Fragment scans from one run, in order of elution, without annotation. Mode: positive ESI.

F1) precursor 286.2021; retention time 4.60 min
strong (>30%): 286.205 85.030
medium (5-30%): 253.116 252.000 242.193 125.097 259.013 178.959 205.078 126.099 140.146 265.094 193.090 203.028

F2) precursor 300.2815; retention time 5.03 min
strong (>30%): 300.281
medium (5-30%): 235.166 283.217 140.147 153.098 171.128 239.121 290.120 254.043 281.143 282.070 287.850 236.050 256.035

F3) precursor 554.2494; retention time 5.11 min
strong (>30%): 554.248 536.232
medium (5-30%): 518.222 537.247 500.217 538.239
weak (<5%): 494.153 481.280 499.245 133.103 372.141 526.763 422.710 460.453

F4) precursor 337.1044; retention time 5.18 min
strong (>30%): 337.105
medium (5-30%): 265.159 278.158 162.992 277.017 204.130 275.045 319.233 331.229 335.132 287.081 335.189
weak (<5%): 294.960 293.050

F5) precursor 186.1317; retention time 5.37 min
strong (>30%): 163.116 186.131 181.128
medium (5-30%): 145.108 182.130 161.970 165.117 135.948 109.108 164.122 143.090 157.063 173.068 111.081

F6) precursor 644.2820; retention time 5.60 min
strong (>30%): 554.245 555.249
medium (5-30%): 572.254 536.234 500.220 556.251 518.227
weak (<5%): 557.235 620.133 558.243 326.806 398.953 474.778 543.689

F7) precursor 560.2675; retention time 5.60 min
strong (>30%): 560.261
medium (5-30%): 557.243 242.012 543.272 469.029 558.246
weak (<5%): 540.272 419.844 404.491 504.212 524.250 526.236 244.024 105.036

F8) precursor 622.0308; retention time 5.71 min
strong (>30%): 622.029
medium (5-30%): 540.008 129.102
weak (<5%): 311.944 274.933 185.950 413.970 478.002 269.994 415.944 351.964 289.946 393.970 478.274

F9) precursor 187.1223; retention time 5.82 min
strong (>30%): 187.122
medium (5-30%): 163.941 181.018 142.050 128.986 153.961 175.083 131.972 163.999 118.945 153.015 182.125 75.027 144.991

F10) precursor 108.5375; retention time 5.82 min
strong (>30%): 98.513
medium (5-30%): 87.004 97.736 99.019 97.757

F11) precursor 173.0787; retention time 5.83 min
strong (>30%): 150.016 173.081
medium (5-30%): 122.022 157.012 149.939 84.961 131.933 151.980 155.109 132.002 167.954 167.022 119.004 125.967

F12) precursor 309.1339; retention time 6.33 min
strong (>30%): 309.132
medium (5-30%): 304.898 180.045 208.033 283.030 284.943 277.139 293.210 237.022 256.024 109.871 215.065 117.092 149.018

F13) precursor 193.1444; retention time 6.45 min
strong (>30%): 83.073 138.127
medium (5-30%): 82.065 84.083 165.074 129.063 121.033 156.034 157.081 138.051 142.121 96.072 157.008 138.067

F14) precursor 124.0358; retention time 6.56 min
strong (>30%): 96.042

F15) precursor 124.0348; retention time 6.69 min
strong (>30%): 96.048 109.042 80.048

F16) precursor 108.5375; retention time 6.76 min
strong (>30%): 107.027 96.007 87.005 105.016

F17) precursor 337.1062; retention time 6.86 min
strong (>30%): 337.103
medium (5-30%): 266.115 331.202 335.214 264.989 279.961 263.989 231.022 252.970 315.056 317.022 150.967 155.089 280.037

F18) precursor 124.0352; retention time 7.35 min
strong (>30%): 124.038 113.965 100.035 80.049

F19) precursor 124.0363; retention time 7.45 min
strong (>30%): 124.040
medium (5-30%): 102.970

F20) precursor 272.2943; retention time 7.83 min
strong (>30%): 272.296
medium (5-30%): 220.022 254.282 248.957 243.057 202.987 213.068 210.970 171.964 81.071 172.940 253.209 237.185
weak (<5%): 190.956

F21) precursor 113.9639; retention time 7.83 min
strong (>30%): 113.963
medium (5-30%): 90.948 99.129

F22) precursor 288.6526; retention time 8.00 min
strong (>30%): 104.112 184.075 216.980 192.967 136.934 240.092 182.848 256.006 154.939 210.967 256.033 118.920 253.106 287.124

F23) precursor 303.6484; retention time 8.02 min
strong (>30%): 184.074
medium (5-30%): 261.008 198.964 166.976 292.765 228.987 264.143 157.973 210.971 105.073 162.948 138.910 181.021 177.021

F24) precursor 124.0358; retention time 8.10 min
strong (>30%): 123.055 124.089
medium (5-30%): 124.039 123.101 124.059

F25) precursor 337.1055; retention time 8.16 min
strong (>30%): 337.103
medium (5-30%): 120.083 207.090 93.032 201.014 325.055 276.226 278.986 101.021 317.009 335.294 249.139 165.086 316.003

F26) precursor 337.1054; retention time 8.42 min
strong (>30%): 337.103
medium (5-30%): 328.910 277.180 315.120 321.166 157.064 223.854 249.950 174.991 262.911 221.036 279.000 258.787 299.135

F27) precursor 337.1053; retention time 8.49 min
strong (>30%): 337.107
medium (5-30%): 294.249 262.926 295.204 187.036 308.170 148.936 249.006 265.134 198.998 217.074 229.240 131.003 312.962

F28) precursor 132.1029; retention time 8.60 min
strong (>30%): 132.105 86.098
medium (5-30%): 120.027 115.964 97.010 98.014 121.034 100.989 111.956 109.019

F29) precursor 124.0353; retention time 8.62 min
strong (>30%): 78.038 80.052

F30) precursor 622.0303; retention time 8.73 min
strong (>30%): 622.029
medium (5-30%): 477.994 331.955 539.994 415.979 619.367 420.982 291.950 311.960 597.015 458.677
weak (<5%): 351.956 567.023 338.224

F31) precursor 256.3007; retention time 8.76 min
strong (>30%): 256.302
medium (5-30%): 149.045 95.083 110.106 182.991 109.093 210.936 223.037 209.001 131.006 139.076 195.882

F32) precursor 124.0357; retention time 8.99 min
strong (>30%): 80.049

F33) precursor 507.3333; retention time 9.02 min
strong (>30%): 507.332
medium (5-30%): 423.996
weak (<5%): 484.749 88.041 311.996 390.959 468.783 418.915 170.097 195.116 422.122 476.355 504.294 316.897

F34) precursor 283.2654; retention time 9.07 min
strong (>30%): 81.072 125.000 184.073 158.033 216.977 234.899 125.980 251.993 267.864 85.100 106.053 229.156 131.001 250.169

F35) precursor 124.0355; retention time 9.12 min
strong (>30%): 121.006 116.970 96.044 102.966 84.962 115.029 121.969

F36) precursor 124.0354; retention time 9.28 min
strong (>30%): 100.031 84.957 84.940

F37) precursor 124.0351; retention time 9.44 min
strong (>30%): 124.038 84.961 115.968

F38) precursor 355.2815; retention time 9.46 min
strong (>30%): 355.281
medium (5-30%): 331.299 313.297 194.001 135.005 333.302
weak (<5%): 202.943 226.905 331.262 339.382 274.936 184.947 97.100 141.109

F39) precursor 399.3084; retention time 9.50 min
strong (>30%): 399.310
medium (5-30%): 379.317 121.102 387.001 169.021 313.207 133.087 184.073 357.228 133.098 149.011 167.086 339.218 106.054

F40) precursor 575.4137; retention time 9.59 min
strong (>30%): 575.417
medium (5-30%): 125.001
weak (<5%): 343.191 500.961 537.046 573.911 305.153 537.155 334.999 361.201 572.449 456.293 332.236 478.908

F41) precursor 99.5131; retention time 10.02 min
strong (>30%): 97.010 99.514
medium (5-30%): 88.507 98.008

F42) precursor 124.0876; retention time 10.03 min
strong (>30%): 124.086
medium (5-30%): 111.941 102.956 102.971 116.975 90.952

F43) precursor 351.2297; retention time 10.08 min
strong (>30%): 351.226
medium (5-30%): 331.214 331.304 176.126 274.178 313.292 275.175 193.112 293.220 333.306 103.076 203.011 93.085 308.275

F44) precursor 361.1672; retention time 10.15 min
strong (>30%): 361.168 229.037 166.999 140.985 201.006 189.007
medium (5-30%): 131.003 185.011 211.027 217.033 153.990 154.999 184.987 263.062

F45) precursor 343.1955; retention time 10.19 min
strong (>30%): 343.196
medium (5-30%): 305.244 287.242 81.074 256.922 93.072 197.089 258.920 283.265 337.167 121.032 219.057 95.017 238.257

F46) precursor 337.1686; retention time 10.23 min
strong (>30%): 337.167
medium (5-30%): 199.034 184.988 174.987 189.007 203.017 171.037 225.046 163.008 239.057 167.006 335.137 187.053 304.074

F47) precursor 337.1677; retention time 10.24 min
strong (>30%): 337.171
medium (5-30%): 239.059 203.022 174.991 166.987 335.156 189.005 142.993 179.005 335.232 182.991 145.015 171.028 153.995

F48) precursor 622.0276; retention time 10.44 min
strong (>30%): 622.028
medium (5-30%): 619.361 290.932 456.011 247.934 274.928 184.070 558.017 267.956 401.996 551.545 243.941 250.908 252.931

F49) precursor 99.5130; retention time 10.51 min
strong (>30%): 97.010 88.004 88.027 98.008 79.001

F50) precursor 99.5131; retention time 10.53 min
strong (>30%): 97.010
medium (5-30%): 98.007 88.005 78.995 89.955

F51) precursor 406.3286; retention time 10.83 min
strong (>30%): 406.329
medium (5-30%): 360.326 331.216 239.037 97.105 366.251 257.021 184.066 209.801 363.208 119.958 330.820 243.072 321.214

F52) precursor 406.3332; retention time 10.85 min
strong (>30%): 406.328 360.326
medium (5-30%): 184.071 396.277 365.187 86.101 225.065 307.123 192.916 339.215 367.197 294.155 339.242 398.340

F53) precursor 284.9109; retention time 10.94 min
strong (>30%): 261.895 228.893 262.892 116.983
medium (5-30%): 281.910 251.904 176.180 212.881 236.877 266.104 279.907 100.075 234.904 268.302

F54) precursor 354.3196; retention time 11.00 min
strong (>30%): 354.319 331.305 184.076 264.272 332.303
medium (5-30%): 343.786 75.027 135.084 352.213 133.971 315.294 344.284 77.005 349.309

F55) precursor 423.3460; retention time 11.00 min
strong (>30%): 423.346
medium (5-30%): 184.075 385.235 97.110 421.225 343.182 341.191 190.963 403.771 179.002 123.094 421.343 359.173 162.952

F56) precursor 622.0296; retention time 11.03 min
strong (>30%): 622.029
medium (5-30%): 619.364 620.365 125.992 204.973 506.355
weak (<5%): 616.530 337.956 244.997 452.954 513.554 245.942 290.919 528.947

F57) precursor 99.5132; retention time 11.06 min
strong (>30%): 97.010
medium (5-30%): 88.006 89.000 87.005 98.012
weak (<5%): 92.948

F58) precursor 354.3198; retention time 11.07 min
strong (>30%): 331.304 184.072 354.321 264.271
medium (5-30%): 117.077 239.245 265.277 313.288 332.310 318.115 334.102 130.071 337.306 163.116

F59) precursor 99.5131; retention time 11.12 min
strong (>30%): 97.010
medium (5-30%): 79.002 98.003 87.997

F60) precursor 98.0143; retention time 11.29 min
strong (>30%): 88.008 79.977

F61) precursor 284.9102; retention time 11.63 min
strong (>30%): 261.893 279.903 228.897 281.899 220.878 238.881
medium (5-30%): 210.891 116.966 217.874 252.911 235.909 192.874 233.867 233.833

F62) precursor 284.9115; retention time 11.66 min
strong (>30%): 242.295 261.895 279.908 228.892 263.896 283.285 116.962 117.982 256.892 243.140 283.154 252.010 231.886 233.901

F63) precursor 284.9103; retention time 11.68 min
strong (>30%): 261.897 233.902 263.894
medium (5-30%): 279.912 240.875 234.901 283.173 243.885 266.252 151.111 242.275 281.073 256.889 147.863

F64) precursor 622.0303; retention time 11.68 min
strong (>30%): 622.025
medium (5-30%): 619.356 477.990 117.089 540.021 282.289
weak (<5%): 218.095 514.896 287.952 497.593 165.096 190.906 418.213 620.332

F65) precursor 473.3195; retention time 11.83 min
strong (>30%): 361.193 473.322 417.256 305.133 249.069
medium (5-30%): 362.195 471.336 306.135 418.270 147.119 250.073 363.203 221.011 109.104

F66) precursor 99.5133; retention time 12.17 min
strong (>30%): 97.010 88.005
medium (5-30%): 98.006 97.901 92.945 93.952

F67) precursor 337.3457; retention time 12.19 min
strong (>30%): 337.348
medium (5-30%): 298.312 95.088 267.267 324.246
weak (<5%): 105.044 109.114 254.903 128.106 141.165 283.166 109.096 335.114 309.232

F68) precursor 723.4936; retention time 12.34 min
strong (>30%): 685.436 686.439
medium (5-30%): 184.074 663.456 495.266 664.458 607.388 720.584 439.201 721.589 687.444
weak (<5%): 551.327 185.080 440.208

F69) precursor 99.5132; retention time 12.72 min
strong (>30%): 97.012 88.005
medium (5-30%): 97.999

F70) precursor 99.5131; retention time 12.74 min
strong (>30%): 97.010
medium (5-30%): 88.005 97.095 98.007 74.939

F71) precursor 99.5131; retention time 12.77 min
strong (>30%): 97.013 88.005 98.008

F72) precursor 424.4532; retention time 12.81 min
strong (>30%): 424.451
medium (5-30%): 200.200 228.234
weak (<5%): 256.265 421.765 340.150 229.036 182.876 175.991 274.040 255.110 422.236 192.007 337.157

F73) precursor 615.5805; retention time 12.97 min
strong (>30%): 615.581
medium (5-30%): 612.889 117.094
weak (<5%): 232.118 611.891 572.302 132.047 612.365 180.100 311.324 573.115 80.948 285.134 473.268

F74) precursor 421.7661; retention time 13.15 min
strong (>30%): 337.168 421.767
medium (5-30%): 339.170 189.000 334.175 203.023 191.004 199.009 291.119 401.241 225.044 303.142 338.165 199.032

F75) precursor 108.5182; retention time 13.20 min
strong (>30%): 98.014 88.005
medium (5-30%): 107.001 97.012

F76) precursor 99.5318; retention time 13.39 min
strong (>30%): 97.029 97.010 87.004 88.023 88.005 98.008
medium (5-30%): 96.013 89.002 97.918 78.999 96.939 90.948 92.995 79.016

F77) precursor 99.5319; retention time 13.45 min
strong (>30%): 97.011 96.009 87.004 88.024
medium (5-30%): 88.007 78.000 87.933 98.031 98.007 89.004 95.950 97.030 89.886 90.947

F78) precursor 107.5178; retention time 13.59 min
strong (>30%): 86.007 95.012 87.005 88.033 96.010 77.005 93.021
medium (5-30%): 102.025 105.030

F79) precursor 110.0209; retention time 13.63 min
strong (>30%): 87.005 96.010 99.014
medium (5-30%): 98.014 78.000 110.021 105.016
weak (<5%): 90.948 99.950 107.016 95.014 97.009 106.017 86.005

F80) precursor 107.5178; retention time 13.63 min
strong (>30%): 95.013 86.008 96.010 93.020 87.002
medium (5-30%): 77.005

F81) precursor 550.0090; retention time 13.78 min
strong (>30%): 526.994
medium (5-30%): 527.494 133.969 538.501 115.963 539.001 95.008 527.994 525.999
weak (<5%): 175.991 490.796 247.933 234.963 539.489

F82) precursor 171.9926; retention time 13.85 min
strong (>30%): 148.978 130.967
medium (5-30%): 150.018 148.023 122.021 113.965 149.939 147.990 130.005 128.990 146.842 149.976 150.927 168.992

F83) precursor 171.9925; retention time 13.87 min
strong (>30%): 150.014 148.977
medium (5-30%): 167.950 149.937 130.967 89.940 150.971 132.005 148.013 166.987 131.926 156.982 162.800 146.966

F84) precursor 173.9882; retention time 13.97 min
strong (>30%): 150.013 149.940
medium (5-30%): 148.978 167.954 169.948 88.014 132.003 150.986 167.977 101.940 122.020 125.957 131.930 132.965

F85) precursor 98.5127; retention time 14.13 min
strong (>30%): 87.005 96.010
weak (<5%): 86.008 89.940 88.023 95.014

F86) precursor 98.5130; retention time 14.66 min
strong (>30%): 87.004
medium (5-30%): 88.020 96.009

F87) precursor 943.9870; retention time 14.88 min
strong (>30%): 943.991
medium (5-30%): 446.940 435.446 543.964 695.991 861.769 671.646 717.263 720.841 779.298
weak (<5%): 434.210 677.767 715.240 832.365

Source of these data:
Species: Mus musculus
Acquired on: maXis
Material: placenta
Study: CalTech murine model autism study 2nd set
